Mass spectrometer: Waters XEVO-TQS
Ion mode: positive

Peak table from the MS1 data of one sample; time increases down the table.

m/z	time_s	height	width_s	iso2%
126.038	406	9.2e6	19	-
126.230	406	9.0e6	19	-
126.102	406	8.6e6	17	-
125.398	406	8.0e6	35	-
70.290	406	7.8e6	78	-
68.049	406	7.0e6	23	-
125.462	406	6.0e6	40	-
55.824	406	5.3e6	126	-
125.526	406	4.8e6	21	-
168.153	406	4.7e6	16	-
132.503	406	4.1e6	5	-
96.212	406	4.1e6	12	-
95.828	406	4.0e6	7	-
193.884	406	3.8e6	14	-
174.874	406	3.0e6	10	-
167.449	407	1.1e7	14	-
125.910	407	9.7e6	18	-
125.718	407	8.7e6	20	-
69.522	407	8.7e6	64	-
226.142	407	7.7e6	22	-
126.294	407	7.7e6	16	-
67.601	407	6.5e6	18	-
225.758	407	6.4e6	21	-
68.177	407	6.0e6	15	-
68.241	407	5.8e6	16	-
137.175	407	5.4e6	27	-
277.090	407	5.1e6	16	-
168.025	407	5.0e6	11	-
83.603	407	4.4e6	33	-
167.705	407	3.9e6	7	-
59.921	407	3.9e6	12	-
139.479	407	3.7e6	13	-
121.622	407	3.5e6	14	-
125.782	408	8.9e6	19	-
226.014	408	8.6e6	17	-
125.974	408	8.6e6	18	-
67.793	408	8.3e6	19	-
226.206	408	6.9e6	20	-
225.950	408	6.5e6	22	-
226.270	408	5.7e6	19	-
225.566	408	5.7e6	9	-
180.890	408	4.2e6	10	-
167.641	408	3.5e6	14	-
168.345	408	3.4e6	6	-
218.846	408	3.0e6	9	-
67.729	409	8.0e6	17	-
225.886	409	7.4e6	23	-
67.665	409	7.3e6	19	-
67.857	409	6.6e6	21	-
68.113	409	6.4e6	24	-
167.577	409	5.8e6	13	-
167.513	409	5.6e6	17	-
95.188	409	5.6e6	21	-
226.334	409	5.5e6	16	-
226.398	409	5.2e6	11	-
94.612	409	4.9e6	16	-
83.667	409	4.8e6	41	-
292.835	409	4.3e6	13	-
168.281	409	4.0e6	12	-
98.196	409	3.3e6	10	-
126.166	410	8.6e6	20	-
125.846	410	8.5e6	21	-
67.985	410	8.0e6	18	-
225.822	410	7.5e6	20	-
67.921	410	7.2e6	22	-
126.358	410	5.4e6	16	-
225.694	410	5.2e6	22	-
110.037	410	5.0e6	158	-
225.630	410	4.9e6	12	-
181.082	410	4.9e6	19	-
278.370	410	4.5e6	20	-
179.226	410	4.3e6	11	-
192.795	410	4.0e6	33	-
293.027	410	3.2e6	12	-
125.590	411	7.8e6	20	-
132.567	411	4.1e6	10	-
181.018	411	3.5e6	15	-
147.032	411	3.1e6	6	-
55.952	412	5.4e6	78	-
137.239	412	4.5e6	15	-
194.076	412	4.2e6	9	-
180.826	412	3.6e6	17	-
226.078	413	9.0e6	17	-
178.906	413	5.6e6	50	-
178.970	413	4.5e6	17	-
104.020	413	4.1e6	10	-
527.990	413	3.8e6	19	-
192.923	413	3.7e6	20	-
55.632	413	3.6e6	12	-
70.098	414	9.5e6	101	-
166.489	414	8.4e6	21	-
111.445	414	6.9e6	52	-
58.065	414	6.9e6	30	-
192.987	414	4.5e6	17	-
136.919	414	3.8e6	8	-
384.811	415	6.4e6	9	-
293.091	415	4.2e6	23	-
206.941	415	3.7e6	11	-
59.857	415	3.6e6	7	-
69.970	416	1.1e7	81	-
391.083	416	3.7e6	6	-
89.107	416	3.5e6	7	-
390.059	417	1.0e7	13	-
390.123	417	9.8e6	15	-
390.251	417	8.6e6	12	-
389.675	417	7.5e6	18	-
390.315	417	6.9e6	21	-
390.379	417	6.4e6	15	-
178.458	417	6.1e6	27	-
385.003	417	4.8e6	15	-
123.094	417	4.6e6	25	-
122.902	417	4.0e6	20	-
528.054	417	4.0e6	16	-
390.187	418	8.1e6	15	-
389.611	418	7.3e6	16	-
390.443	418	6.2e6	8	-
389.483	418	5.8e6	8	-
123.030	418	4.0e6	9	-
207.069	418	3.7e6	10	-
122.838	418	3.5e6	6	-
389.931	419	9.4e6	12	-
90.899	419	7.7e6	36	-
110.165	419	6.7e6	23	-
109.909	419	6.1e6	72	-
476.210	419	5.6e6	8	-
390.571	419	5.0e6	7	-
88.979	419	4.8e6	12	-
164.633	419	3.7e6	4	-
389.867	420	9.9e6	14	-
389.803	420	9.4e6	12	-
389.547	420	7.7e6	10	-
458.673	420	5.4e6	25	-
178.842	420	5.1e6	59	-
69.458	420	4.4e6	33	-
136.791	420	4.2e6	15	-
390.507	420	4.1e6	10	-
193.179	420	4.0e6	16	-
384.683	420	3.5e6	15	-
390.699	420	3.3e6	7	-
69.586	421	1.0e7	76	-
389.739	421	9.6e6	14	-
475.954	421	6.4e6	14	-
476.146	421	6.3e6	13	-
57.873	421	6.0e6	36	-
109.973	421	5.8e6	70	-
475.826	421	5.5e6	11	-
475.762	421	4.9e6	14	-
55.760	421	4.8e6	49	-
476.402	421	4.6e6	6	-
242.911	421	4.4e6	9	-
476.082	421	4.3e6	16	-
390.635	421	4.3e6	7	-
177.434	421	4.3e6	22	-
475.890	421	4.2e6	16	-
276.770	421	4.0e6	13	-
57.553	421	3.9e6	16	-
70.226	422	9.5e6	83	-
277.026	422	6.4e6	43	-
164.889	422	5.6e6	22	-
178.522	422	5.4e6	32	-
165.017	422	4.6e6	34	-
459.441	422	4.5e6	19	-
384.939	422	4.3e6	18	-
178.330	423	8.7e6	32	-
459.377	423	5.6e6	19	-
475.634	423	4.7e6	20	-
476.018	423	4.6e6	15	-
178.714	423	4.5e6	42	-
83.283	423	4.3e6	8	-
242.847	423	4.2e6	15	-
223.966	423	4.0e6	12	-
242.975	423	3.4e6	9	-
91.283	424	6.0e6	19	-
57.809	424	5.6e6	35	-
118.485	424	5.4e6	28	-
458.545	424	5.0e6	19	-
58.193	424	4.8e6	38	-
164.825	424	4.7e6	33	-
476.274	424	4.6e6	7	-
276.642	424	4.4e6	9	-
223.838	424	4.3e6	15	-
119.318	424	3.9e6	20	-
193.115	424	3.6e6	9	-
69.714	425	1.0e7	87	-
139.479	425	9.8e6	17	-
139.927	425	9.4e6	19	-
140.119	425	9.3e6	19	-
118.806	425	9.1e6	29	-
139.607	425	8.5e6	19	-
118.613	425	8.2e6	45	-
90.707	425	8.1e6	37	-
119.254	425	7.8e6	26	-
90.835	425	7.7e6	30	-
118.549	425	7.4e6	23	-
110.421	425	7.1e6	60	-
57.937	425	6.9e6	36	-
90.579	425	6.1e6	34	-
476.338	425	5.9e6	10	-
57.745	425	5.4e6	37	-
224.094	425	4.4e6	16	-
224.158	425	4.3e6	8	-
192.859	425	3.3e6	12	-
139.863	426	1.0e7	21	-
139.543	426	9.4e6	17	-
91.155	426	9.2e6	38	-
118.678	426	8.2e6	42	-
178.394	426	8.0e6	31	-
90.963	426	7.5e6	55	-
140.183	426	7.0e6	20	-
80.722	426	4.9e6	9	-
58.257	426	4.9e6	18	-
80.850	426	4.2e6	12	-
148.568	426	3.9e6	9	-
147.032	426	3.5e6	7	-
205.148	426	3.4e6	10	-
139.671	427	9.8e6	15	-
91.091	427	8.5e6	35	-
90.515	427	5.9e6	20	-
164.697	427	5.9e6	42	-
164.953	427	5.2e6	27	-
57.681	427	4.9e6	25	-
181.082	427	4.4e6	8	-
95.252	427	3.9e6	12	-
177.562	428	1.1e7	33	-
119.062	428	9.5e6	35	-
139.799	428	9.1e6	17	-
140.055	428	8.4e6	20	-
118.421	428	6.9e6	32	-
91.219	428	6.1e6	42	-
292.899	428	4.8e6	16	-
179.162	428	4.7e6	51	-
232.991	428	4.7e6	6	-
178.650	428	4.4e6	30	-
110.229	428	4.0e6	6	-
122.006	428	3.9e6	6	-
121.814	428	3.9e6	10	-
122.966	428	3.4e6	19	-
139.991	429	1.0e7	19	-
98.324	429	9.9e6	12	-
91.027	429	8.9e6	27	-
90.771	429	8.8e6	33	-
90.643	429	8.2e6	38	-
118.934	429	7.9e6	51	-
119.190	429	7.8e6	35	-
108.693	429	5.4e6	17	-
223.774	429	4.7e6	11	-
232.671	429	4.3e6	19	-
140.311	429	4.3e6	7	-
118.742	430	8.6e6	39	-
140.247	430	5.4e6	17	-
179.226	430	5.2e6	15	-
292.835	430	4.4e6	11	-
81.042	430	4.3e6	9	-
109.269	430	4.2e6	7	-
204.764	430	3.8e6	14	-
292.707	430	3.8e6	21	-
175.066	430	3.5e6	13	-
183.067	430	3.4e6	4	-
58.129	431	5.9e6	39	-
94.676	431	4.6e6	34	-
59.793	431	4.0e6	7	-
224.030	431	4.0e6	15	-
242.975	431	4.0e6	11	-
178.778	432	5.1e6	44	-
57.617	432	4.9e6	27	-
194.844	433	4.6e6	9	-
80.914	433	4.3e6	18	-
112.277	433	3.9e6	8	-
293.219	433	3.5e6	9	-
58.449	434	9.5e6	60	-
459.185	434	8.2e6	21	-
175.002	434	4.8e6	9	-
204.572	434	4.2e6	8	-
136.919	434	3.8e6	15	-
58.001	435	5.6e6	37	-
165.081	435	5.4e6	37	-
292.963	435	5.4e6	36	-
175.130	435	4.3e6	8	-
178.586	435	4.0e6	17	-
288.995	435	3.7e6	14	-
281.058	436	5.4e6	7	-
165.145	436	5.0e6	12	-
179.098	436	4.8e6	48	-
135.511	436	4.6e6	9	-
453.744	436	4.4e6	12	-
108.757	436	4.4e6	8	-
148.632	436	4.1e6	12	-
80.978	437	4.9e6	22	-
148.888	437	4.9e6	29	-
292.771	437	4.5e6	9	-
60.049	437	3.7e6	5	-
592.571	438	4.7e6	6	-
528.246	438	4.6e6	8	-
204.828	438	4.5e6	11	-
136.599	438	4.3e6	13	-
282.979	438	4.1e6	7	-
81.171	438	4.0e6	10	-
280.995	438	4.0e6	9	-
179.290	438	4.0e6	9	-
109.781	438	3.5e6	23	-
126.102	439	7.9e6	22	-
592.955	439	5.9e6	13	-
592.635	439	5.8e6	6	-
592.699	439	5.0e6	15	-
593.212	439	4.8e6	8	-
592.507	439	4.5e6	4	-
191.195	439	3.5e6	9	-
230.174	439	3.3e6	11	-
226.270	440	8.3e6	21	-
225.886	440	7.0e6	27	-
593.083	440	5.5e6	10	-
194.780	440	5.3e6	40	-
177.050	440	4.8e6	12	-
167.833	440	4.3e6	8	-
230.238	440	3.6e6	8	-
125.846	441	7.7e6	19	-
592.828	441	6.8e6	7	-
126.166	441	6.0e6	19	-
592.763	441	5.8e6	13	-
126.294	441	5.3e6	13	-
205.148	441	4.9e6	10	-
164.761	441	4.9e6	33	-
99.732	441	4.5e6	6	-
280.930	441	4.5e6	15	-
630.334	441	4.2e6	13	-
168.025	441	4.1e6	7	-
122.710	441	3.7e6	20	-
182.811	441	3.6e6	9	-
125.782	442	7.1e6	15	-
138.455	442	6.1e6	18	-
67.729	442	6.1e6	39	-
67.601	442	5.5e6	18	-
67.537	442	5.0e6	14	-
556.921	442	4.7e6	6	-
122.902	442	4.4e6	20	-
149.208	442	4.3e6	15	-
225.950	443	7.2e6	20	-
68.177	443	6.1e6	38	-
593.020	443	5.7e6	10	-
149.080	443	5.0e6	13	-
68.946	443	4.6e6	7	-
80.722	443	4.3e6	8	-
230.110	443	4.2e6	14	-
125.526	443	4.2e6	8	-
103.956	443	3.8e6	10	-
167.449	444	6.9e6	25	-
225.822	444	6.8e6	23	-
592.891	444	6.7e6	10	-
125.910	444	6.6e6	19	-
126.230	444	6.2e6	23	-
125.974	444	6.2e6	24	-
125.718	444	5.8e6	21	-
126.038	444	5.7e6	23	-
125.654	444	5.6e6	15	-
167.513	444	5.5e6	12	-
446.128	444	5.3e6	14	-
68.241	444	5.3e6	18	-
225.566	444	4.8e6	7	-
454.128	444	4.6e6	12	-
179.098	444	4.3e6	15	-
258.849	444	3.7e6	5	-
81.106	444	3.5e6	6	-
226.078	445	7.5e6	22	-
226.334	445	6.8e6	19	-
225.694	445	6.3e6	21	-
68.113	445	5.9e6	40	-
68.818	445	5.2e6	18	-
148.952	445	5.0e6	13	-
445.552	445	4.4e6	7	-
446.320	445	4.3e6	12	-
232.863	445	4.2e6	24	-
225.758	446	6.8e6	21	-
132.567	446	5.5e6	39	-
100.180	446	5.5e6	19	-
225.630	446	5.1e6	17	-
205.212	446	5.0e6	9	-
88.979	446	4.9e6	7	-
150.808	446	4.0e6	6	-
226.142	447	8.7e6	25	-
226.014	447	7.4e6	24	-
226.206	447	7.2e6	21	-
446.064	447	6.5e6	16	-
445.616	447	5.4e6	10	-
428.846	447	5.0e6	11	-
179.162	447	5.0e6	15	-
276.706	447	4.7e6	36	-
446.256	447	4.7e6	14	-
90.771	447	4.5e6	7	-
176.730	447	4.2e6	11	-
453.680	447	3.8e6	10	-
445.872	448	6.2e6	18	-
428.910	448	5.2e6	11	-
69.522	448	4.9e6	7	-
428.654	448	4.9e6	7	-
195.292	448	4.6e6	18	-
146.712	448	4.6e6	9	-
111.893	448	4.4e6	5	-
136.983	448	4.3e6	11	-
118.549	448	4.2e6	6	-
362.985	448	4.2e6	8	-
